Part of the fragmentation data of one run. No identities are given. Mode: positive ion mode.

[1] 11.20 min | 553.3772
- +++ (>20%): 497.279 498.282
- ++ (5-20%): 550.630 551.349 553.382
- + (<5%): 441.210 499.286

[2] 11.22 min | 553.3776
- +++ (>20%): 497.279 498.280
- ++ (5-20%): 499.287 551.350

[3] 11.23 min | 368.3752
- +++ (>20%): 282.315 283.318 326.340
- ++ (5-20%): 101.057 112.846 184.889 232.979 252.878 284.293 294.275 298.315 301.211 308.331 309.336 312.341 313.334 324.330 325.320 327.340 328.348 352.368

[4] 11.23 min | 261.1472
- +++ (>20%): 105.118 188.989 190.977 259.076 259.119 259.150 259.287

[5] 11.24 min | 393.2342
- +++ (>20%): 134.092 135.001 158.961 226.951 257.963 272.235 281.164 320.293 323.259 324.265 328.009 388.141 391.185

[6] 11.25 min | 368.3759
- +++ (>20%): 282.315 326.342
- ++ (5-20%): 283.317 308.331 327.344

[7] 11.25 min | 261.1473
- +++ (>20%): 212.119 219.106 259.108 259.281

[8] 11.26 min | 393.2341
- +++ (>20%): 134.093 158.964 184.888 188.983 226.953 271.091 275.103 279.185 281.170 312.229 320.309 321.293 323.270 327.807 367.760 374.454 390.182 390.338 391.213

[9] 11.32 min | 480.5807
- +++ (>20%): 107.966 119.998 132.972 141.163 209.043 226.949 242.281 253.868 275.163 321.864 340.349 341.967 371.166 375.259 382.227 435.957 440.177 441.301 475.798 477.323 478.349 478.491

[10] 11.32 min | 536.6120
- +++ (>20%): 164.922 194.112 199.056 214.254 226.949 265.957 268.293 271.097 284.296 325.372 335.841 336.801 381.162 428.295 456.320 469.321 488.690 492.537 507.294 533.328 533.365 534.398

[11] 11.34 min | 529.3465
- +++ (>20%): 158.965 226.951
- ++ (5-20%): 184.883 227.952 228.953 265.964 277.177 285.273 294.941 297.088 361.039 363.164 385.256 395.278 400.052 430.912 482.874 512.475 525.291 526.297 526.805 527.305

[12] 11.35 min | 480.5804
- +++ (>20%): 77.905 158.965 225.252 262.883 276.157 276.948 277.916 310.333 345.017 362.216 369.196 370.069 411.732 412.225 413.268 432.738 441.285 442.297 477.319 477.727 478.399 478.798

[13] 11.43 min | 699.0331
- +++ (>20%): 226.951 430.913 498.899
- ++ (5-20%): 165.159 184.072 249.156 255.202 263.138 317.182 362.928 363.934 422.912 494.537 543.389 566.895 567.013 605.799 634.860 634.897 696.024 696.640 697.462

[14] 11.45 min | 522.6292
- +++ (>20%): 216.928 236.902 252.875 270.262 270.321 284.299 300.149 318.957 320.866 362.933 388.844 442.292 446.849 453.869 480.512 506.568 519.242 519.326 519.841 519.909 520.428 520.580

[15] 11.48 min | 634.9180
- +++ (>20%): 158.963 226.951 362.926 430.914
- ++ (5-20%): 143.023 283.259 294.951 383.867 396.973 483.527 494.666 496.921 497.130 566.887 569.321 594.479 597.870 598.401 621.685 632.121 632.433 633.112

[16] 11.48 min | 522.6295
- +++ (>20%): 184.890 226.949 252.874 256.291 271.320 315.197 320.867 345.195 366.902 375.364 440.198 452.365 455.307 456.842 480.507 481.528 503.317 515.349 519.309 519.446 520.328 520.573

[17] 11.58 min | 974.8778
- +++ (>20%): 226.951 362.925 430.911 494.563 495.570 702.865
- ++ (5-20%): 101.053 294.940 300.873 347.361 361.887 365.900 498.903 502.911 515.887 566.900 634.874 703.877 770.861 834.904 838.829 903.554

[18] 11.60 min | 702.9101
- +++ (>20%): 226.950 362.927 430.913 498.902 566.889 698.986 699.491
- ++ (5-20%): 158.962 227.958 294.937 431.914 499.903 568.893 699.990 700.485 701.404
- + (<5%): 634.863 698.479

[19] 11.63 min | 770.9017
- +++ (>20%): 158.962 226.951 362.924 498.904
- ++ (5-20%): 129.985 200.958 243.959 269.118 290.128 294.939 295.957 310.883 363.929 366.913 430.912 487.222 566.359 566.882 568.901 634.870 702.879 767.849

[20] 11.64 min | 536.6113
- +++ (>20%): 226.946 255.950 256.922 265.963 284.291 285.304 301.198 304.908 315.285 325.056 354.372 401.933 422.385 453.796 458.940 466.398 471.345 496.313 533.359
- ++ (5-20%): 158.960 254.281 492.540

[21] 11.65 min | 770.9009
- +++ (>20%): 226.950 362.928 430.912 498.897 566.885 634.872
- ++ (5-20%): 158.961 185.137 209.996 294.012 357.279 401.938 426.316 469.934 494.564 499.901 500.909 567.903 702.428 702.859 767.479 767.517

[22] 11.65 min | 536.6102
- +++ (>20%): 128.959 158.967 184.991 226.950 265.953 274.025 284.295 285.290 296.320 303.908 451.243 460.451 469.920 471.794 472.815 481.296 514.875 520.583 533.323 534.407 534.549 534.825

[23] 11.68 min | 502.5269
- +++ (>20%): 226.950 227.955 362.929 363.927 388.853 437.240 499.347 500.516
- ++ (5-20%): 132.987 135.001 268.955 298.994 321.877 377.858 428.059 435.233 436.962 458.940 466.311 499.251 499.296 500.312

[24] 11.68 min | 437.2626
- +++ (>20%): 61.977 158.961 182.891 184.884 186.216 188.097 201.199 210.972 226.970 228.267 235.058 242.251 242.925 252.880 294.359 300.969 321.849 371.162 434.192 434.288 435.217

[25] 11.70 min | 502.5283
- +++ (>20%): 159.004 227.009 228.015 320.947 363.028 456.964 500.441
- ++ (5-20%): 122.125 160.034 164.964 184.933 210.166 229.012 275.184 301.203 386.960 388.944 417.249 438.330 470.893 494.134 500.657

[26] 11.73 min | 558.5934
- +++ (>20%): 106.991 159.007 216.978 227.010 284.983 295.267 306.379 352.901 357.225 383.343 420.892 421.904 425.236 480.683 524.479 555.462 555.709 555.986 556.742 557.006
- ++ (5-20%): 265.981 295.022

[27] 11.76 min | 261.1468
- +++ (>20%): 54.895 58.928 127.067 129.101 174.168 189.030 217.135 259.109 259.174

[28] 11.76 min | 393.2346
- +++ (>20%): 121.015 126.126 141.082 159.005 181.032 227.007 390.280 390.368 390.473 391.289 391.418

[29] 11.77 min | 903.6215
- +++ (>20%): 227.009 228.009 363.018 431.019 635.041
- ++ (5-20%): 159.005 167.075 201.012 242.986 295.035 326.961 432.036 499.034 536.016 538.429 565.407 576.877 639.105 642.854 703.053 704.063 724.122

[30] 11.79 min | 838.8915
- +++ (>20%): 227.010 431.029
- ++ (5-20%): 159.004 266.033 295.017 301.301 314.972 361.334 363.019 499.033 567.039 598.099 629.480 635.034 636.064 703.051 728.311 771.048 771.685 789.470 829.276 835.864

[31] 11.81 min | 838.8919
- +++ (>20%): 158.963 226.950 430.915 566.884 634.876
- ++ (5-20%): 184.890 294.939 362.918 363.937 431.919 456.858 498.903 559.262 566.955 568.895 610.382 635.902 669.199 702.865 703.098 770.851 771.491

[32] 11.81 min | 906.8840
- +++ (>20%): 226.950 362.920 770.846 838.821
- ++ (5-20%): 158.961 216.916 227.048 227.951 229.236 294.909 294.942 311.908 430.912 446.890 491.328 494.567 498.904 505.331 566.886 702.864 837.204 903.563

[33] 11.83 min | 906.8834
- +++ (>20%): 158.962 226.948 362.924 430.909 634.875 770.857
- ++ (5-20%): 59.062 105.039 207.022 241.135 265.959 311.294 494.556 498.896 506.308 598.955 607.225 635.865 702.858 703.849 792.857 903.563

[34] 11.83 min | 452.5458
- +++ (>20%): 95.086 174.971 206.890 226.943 262.015 284.148 291.148 321.128 341.157 372.173 450.191 450.370 450.465

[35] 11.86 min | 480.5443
- +++ (>20%): 104.879 130.018 173.215 192.234 209.092 227.010 266.030 268.105 278.965 314.759 321.048 343.224 385.329 409.306 420.496 435.327 441.397 441.442 477.355 477.473 477.525 478.661

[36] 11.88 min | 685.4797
- +++ (>20%): 227.009 683.613
- ++ (5-20%): 154.105 159.005 266.030 363.021 369.300 380.028 413.015 431.028 465.368 494.703 551.106 567.036 601.936 651.060 662.742 663.622 665.629 681.615 682.603 682.835

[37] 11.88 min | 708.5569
- +++ (>20%): 439.316 495.392 496.397 551.470 607.549 663.625 664.628 706.767
- ++ (5-20%): 159.005 227.008 296.273 305.238 371.265 495.699 505.235 552.470 553.498 608.554 618.505 665.622 705.665 706.992

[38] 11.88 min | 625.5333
- +++ (>20%): 195.151 216.976 253.133 282.346 311.381 326.963 363.024 373.308 391.267 483.314 483.476 484.470 519.604 528.658 539.736 559.662 617.001 618.060 622.567 622.846 623.537 623.675

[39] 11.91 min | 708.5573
- +++ (>20%): 439.203 495.265 496.266 551.326 552.331 663.451 664.457
- ++ (5-20%): 383.144 440.208 497.267 553.336 607.392 608.391 665.461 705.476 706.473
- + (<5%): 226.950 609.421

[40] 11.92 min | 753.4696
- +++ (>20%): 685.434 686.434
- ++ (5-20%): 93.088 94.066 95.066 164.985 180.878 216.263 218.923 220.105 226.951 315.101 362.925 419.245 634.869 685.501 685.750 686.574 687.439 711.372 728.002 750.524

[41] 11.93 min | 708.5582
- +++ (>20%): 495.265 551.328 663.454 664.456
- ++ (5-20%): 439.202 496.268 552.330 607.390 608.392 665.459

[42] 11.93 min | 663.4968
- +++ (>20%): 439.199 440.208 495.266 496.267 551.322 607.385
- ++ (5-20%): 158.964 226.952 346.790 362.931 383.133 385.155 430.916 431.917 441.196 552.321 553.330 608.392 617.875 631.749 660.379 661.477

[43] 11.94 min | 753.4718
- +++ (>20%): 685.435 686.440
- ++ (5-20%): 94.066 226.952 726.462 751.508
- + (<5%): 607.388 686.735 687.443

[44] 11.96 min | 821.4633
- +++ (>20%): 226.949 685.431 686.439 687.436
- ++ (5-20%): 70.005 156.133 158.118 158.964 162.130 163.122 175.950 221.125 227.961 430.912 489.808 505.905 516.914 549.008 551.127 614.022 688.463 759.410

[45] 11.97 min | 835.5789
- +++ (>20%): 173.078 226.952 430.914 702.868
- ++ (5-20%): 158.963 174.128 175.085 175.123 176.138 200.954 265.971 294.940 355.896 362.925 431.926 498.899 566.891 636.992 685.436 771.480 772.480 832.019

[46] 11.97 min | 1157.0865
- +++ (>20%): 494.564 495.570
- ++ (5-20%): 226.949 496.577 498.906 566.883 663.457 686.443
- + (<5%): 150.853 265.964 292.965 353.131 356.298 359.864 377.101 493.763 494.099 499.320 576.846 608.870 685.435

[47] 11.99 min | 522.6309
- +++ (>20%): 157.086 158.968 184.891 231.990 252.870 268.786 270.317 271.153 296.296 317.909 320.857 363.874 388.856 390.249 455.290 465.548 469.942 490.315 506.537 519.561 520.427 520.592

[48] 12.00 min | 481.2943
- +++ (>20%): 59.047 158.098 158.958 209.020 216.923 227.949 242.283 244.725 284.296 297.898 334.155 343.149 352.794 401.268 434.114 441.305 478.293 479.266 479.316 479.419

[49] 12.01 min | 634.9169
- +++ (>20%): 158.964 226.952 362.925 430.913 431.916
- ++ (5-20%): 114.891 128.115 228.950 247.203 294.955 363.923 364.941 432.068 498.889 510.567 565.143 565.375 569.308 603.382 614.580 616.377 632.330

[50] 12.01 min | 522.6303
- +++ (>20%): 226.953 388.859 477.314 519.556 520.578
- ++ (5-20%): 67.079 125.130 164.940 204.920 216.924 252.877 256.842 317.927 377.178 414.884 480.524 493.564 503.286 518.830 519.309 520.277 520.788

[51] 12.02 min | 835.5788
- +++ (>20%): 158.961 173.076 226.949 362.927 702.866
- ++ (5-20%): 135.089 174.083 174.130 226.862 357.904 359.061 363.925 404.267 431.923 437.867 498.903 566.888 584.255 634.878 701.401 770.851 831.486

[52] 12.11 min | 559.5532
- +++ (>20%): 137.061 159.002 202.969 216.970 227.008 247.193 320.200 329.033 351.019 359.211 361.202 363.016 392.947 401.065 422.999 425.984 431.011 516.673 526.945 529.942 557.587 557.669

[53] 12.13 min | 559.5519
- +++ (>20%): 159.003 216.986 227.006 235.108 240.985 289.008 299.259 335.043 371.273 383.191 421.001 440.901 471.339 495.986 500.393 515.439 516.456 541.871 556.475 556.987 557.489 557.609

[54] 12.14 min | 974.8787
- +++ (>20%): 227.010 363.022 431.025 703.048 839.054
- ++ (5-20%): 159.006 198.023 297.017 326.960 342.133 359.309 372.286 405.015 434.215 473.125 487.063 496.703 499.034 567.024 635.035 771.039 772.040

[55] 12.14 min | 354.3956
- +++ (>20%): 95.105 216.089 216.978 222.206 222.268 277.140 315.311 333.293 341.272

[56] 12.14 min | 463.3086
- +++ (>20%): 159.005 227.006 230.966 328.196 393.301 394.309 413.420
- ++ (5-20%): 155.182 159.162 177.931 215.142 228.017 297.285 328.257 350.240 397.323 419.379 422.364 431.023 460.397 460.426 461.368

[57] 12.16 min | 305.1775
- +++ (>20%): 124.116 151.829 303.218 303.260

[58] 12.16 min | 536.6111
- +++ (>20%): 147.105 211.086 213.892 223.121 227.006 228.020 266.031 282.347 306.980 308.310 391.214 401.130 412.083 442.048 453.338 471.906 491.101 492.688 505.233 520.718 533.500 533.720

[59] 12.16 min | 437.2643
- +++ (>20%): 162.170 167.035 171.106 184.933 212.157 225.091 227.010 232.127 233.171 244.008 254.129 315.895 353.227 371.205 371.261 375.366 388.985 389.032 406.325 434.402 435.326 435.519

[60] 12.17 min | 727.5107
- +++ (>20%): 685.613 686.619 687.618
- ++ (5-20%): 146.153 184.120 227.011 285.221 394.994 431.025 442.530 456.972 542.655 555.182 644.431 657.758 663.631 684.696 725.238
- + (<5%): 253.032 298.358 371.220 467.945

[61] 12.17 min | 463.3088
- +++ (>20%): 128.140 159.003 160.005 227.009 228.006 228.963 229.011 265.009 266.041 293.254 295.029 311.236 347.883 369.030 374.414 393.317 394.259 415.301 460.492 461.355 461.409 461.476

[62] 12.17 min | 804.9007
- +++ (>20%): 146.153 227.008 363.020 431.028
- ++ (5-20%): 139.160 159.007 175.149 244.002 294.974 334.221 371.270 492.037 499.033 523.752 567.040 635.039 667.999 674.075 685.728 758.085 784.764 802.829

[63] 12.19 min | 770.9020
- +++ (>20%): 158.963 226.951 362.922 430.912 498.898 634.872
- ++ (5-20%): 95.112 186.030 200.957 216.926 227.954 301.226 324.839 345.903 438.189 465.214 494.556 566.898 567.888 575.516 702.863 742.489

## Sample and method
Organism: Cyanobacteria
Acquired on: maXis
Preparation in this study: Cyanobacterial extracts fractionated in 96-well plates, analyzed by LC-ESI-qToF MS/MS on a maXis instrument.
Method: LC-ESI-qToF MS/MS, maXis
Dataset: Cyanobacteria
Repository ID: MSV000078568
